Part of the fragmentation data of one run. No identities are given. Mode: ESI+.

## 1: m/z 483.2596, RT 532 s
123.042 | 181
127.039 | 151
137.059 | 87
153.057 | 71
169.050 | 237
177.091 | 97
179.070 | 63
179.105 | 102
181.087 | 154
193.086 | 87
193.121 | 74
195.102 | 126
209.083 | 151
211.095 | 118
223.095 | 110
235.133 | 107
237.113 | 121
253.144 | 72
255.124 | 61
295.154 | 91
349.167 | 70
351.183 | 94
353.194 | 72
423.245 | 66
481.244 | 82
481.283 | 108
481.371 | 1000
483.260 | 125

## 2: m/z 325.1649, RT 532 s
88.077 | 99
97.068 | 104
97.102 | 86
102.090 | 69
116.107 | 52
121.064 | 167
121.101 | 67
123.043 | 184
123.082 | 51
137.100 | 87
139.077 | 70
145.106 | 56
158.157 | 55
186.230 | 50
193.084 | 62
195.105 | 53
197.080 | 142
209.083 | 112
235.133 | 84
251.092 | 55
251.130 | 50
256.266 | 1000
257.270 | 115
265.110 | 88
270.280 | 202
285.281 | 138
323.150 | 242
325.166 | 106

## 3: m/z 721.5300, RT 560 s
123.042 | 54
137.059 | 38
179.068 | 19
179.106 | 27
181.086 | 25
195.101 | 20
197.082 | 36
209.081 | 38
237.109 | 29
251.128 | 19
253.144 | 23
255.123 | 46
265.105 | 21
267.119 | 20
295.156 | 23
311.148 | 36
329.158 | 36
335.184 | 20
341.160 | 25
385.182 | 26
397.191 | 22
407.211 | 20
538.516 | 21
718.541 | 20
718.571 | 22
719.467 | 30
719.510 | 30
721.530 | 1000

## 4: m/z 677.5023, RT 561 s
123.043 | 32
137.060 | 33
179.069 | 24
179.105 | 21
181.085 | 38
195.101 | 28
197.080 | 35
209.085 | 21
211.099 | 25
237.113 | 28
255.122 | 37
307.151 | 22
329.159 | 32
338.344 | 41
369.187 | 33
385.187 | 25
494.492 | 23
495.500 | 22
536.505 | 46
536.545 | 56
537.555 | 29
538.524 | 25
674.521 | 26
675.366 | 26
675.422 | 27
675.485 | 30
675.520 | 47
677.503 | 1000

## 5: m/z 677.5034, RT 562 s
123.044 | 83
137.058 | 29
179.104 | 23
181.086 | 26
195.103 | 27
197.080 | 46
209.079 | 36
211.096 | 21
221.116 | 26
237.110 | 27
251.124 | 23
255.125 | 29
267.125 | 36
271.120 | 23
295.152 | 24
313.165 | 25
323.145 | 21
329.163 | 43
338.348 | 25
387.205 | 29
494.498 | 21
536.516 | 66
537.539 | 25
538.529 | 36
674.501 | 27
675.438 | 22
675.478 | 27
677.503 | 1000

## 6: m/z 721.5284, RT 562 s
123.043 | 78
137.058 | 70
179.071 | 27
181.084 | 41
193.086 | 29
195.102 | 55
197.080 | 24
209.080 | 56
211.094 | 28
223.093 | 31
237.113 | 60
251.130 | 36
253.106 | 31
253.141 | 28
255.120 | 49
269.139 | 26
279.123 | 25
311.149 | 49
323.148 | 44
329.163 | 46
341.162 | 25
385.186 | 35
387.205 | 25
415.203 | 25
538.525 | 51
719.393 | 34
719.551 | 36
721.527 | 1000

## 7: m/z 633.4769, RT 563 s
123.042 | 114
137.060 | 40
177.056 | 24
179.109 | 26
181.085 | 64
183.066 | 42
193.086 | 35
195.102 | 35
197.080 | 57
209.080 | 53
211.098 | 31
235.137 | 28
237.111 | 63
251.128 | 26
253.111 | 45
255.122 | 72
271.117 | 29
295.155 | 42
307.153 | 22
313.163 | 51
329.164 | 112
341.163 | 33
493.428 | 22
630.520 | 24
631.325 | 45
631.462 | 56
631.492 | 61
633.475 | 1000

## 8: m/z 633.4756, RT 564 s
123.043 | 57
137.058 | 47
179.107 | 25
181.087 | 57
183.064 | 38
193.088 | 27
195.101 | 35
197.081 | 56
209.081 | 39
211.095 | 31
237.113 | 53
251.130 | 26
253.105 | 25
255.122 | 50
265.109 | 25
271.117 | 27
295.155 | 33
311.148 | 39
313.164 | 39
329.160 | 91
330.159 | 23
335.188 | 23
369.191 | 25
630.481 | 25
631.344 | 30
631.489 | 37
631.522 | 41
633.476 | 1000

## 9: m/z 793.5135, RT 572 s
123.043 | 79
137.059 | 63
181.085 | 99
193.084 | 46
195.101 | 67
197.081 | 69
209.079 | 73
211.093 | 70
223.094 | 39
235.132 | 38
253.107 | 56
255.121 | 103
267.122 | 57
269.139 | 37
271.116 | 41
323.149 | 46
325.162 | 36
329.166 | 63
341.162 | 35
367.173 | 40
397.183 | 40
403.200 | 56
481.275 | 46
535.327 | 40
681.387 | 39
790.551 | 84
791.547 | 76
793.516 | 1000

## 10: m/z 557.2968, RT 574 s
123.043 | 1000
137.059 | 377
165.052 | 215
179.069 | 149
181.086 | 592
193.087 | 183
195.103 | 379
197.081 | 330
209.082 | 289
211.097 | 344
221.116 | 299
223.095 | 365
237.111 | 363
239.091 | 234
239.130 | 213
251.136 | 141
253.110 | 146
253.144 | 194
255.123 | 256
267.123 | 286
283.118 | 167
295.154 | 301
311.150 | 219
313.167 | 189
325.163 | 223
555.283 | 198
555.320 | 332
557.298 | 244

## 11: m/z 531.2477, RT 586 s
121.063 | 208
123.043 | 1000
137.059 | 455
151.073 | 149
153.053 | 123
165.052 | 108
179.070 | 116
179.104 | 179
180.075 | 126
181.086 | 197
183.063 | 132
193.086 | 241
195.104 | 267
197.079 | 267
209.082 | 260
237.114 | 152
253.109 | 167
255.123 | 470
267.124 | 190
269.139 | 201
271.118 | 122
283.118 | 140
297.134 | 108
329.158 | 136
343.175 | 160
529.275 | 153
529.372 | 108
529.432 | 304

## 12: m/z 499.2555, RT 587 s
121.063 | 229
123.043 | 1000
137.057 | 324
163.072 | 189
177.090 | 218
179.068 | 242
179.105 | 226
181.084 | 706
183.064 | 159
193.084 | 227
195.102 | 402
197.081 | 377
209.081 | 170
211.098 | 239
221.117 | 214
223.095 | 366
235.133 | 217
237.112 | 499
239.126 | 180
251.129 | 301
253.107 | 244
255.121 | 362
267.123 | 243
295.153 | 218
309.167 | 261
313.164 | 167
497.274 | 156
499.253 | 209

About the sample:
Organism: Ceratotherium simum simum
Acquired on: maXis
Preparation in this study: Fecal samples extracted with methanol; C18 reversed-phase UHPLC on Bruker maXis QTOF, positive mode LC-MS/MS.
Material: feces
Method: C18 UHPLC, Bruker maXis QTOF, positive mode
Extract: methanol
Data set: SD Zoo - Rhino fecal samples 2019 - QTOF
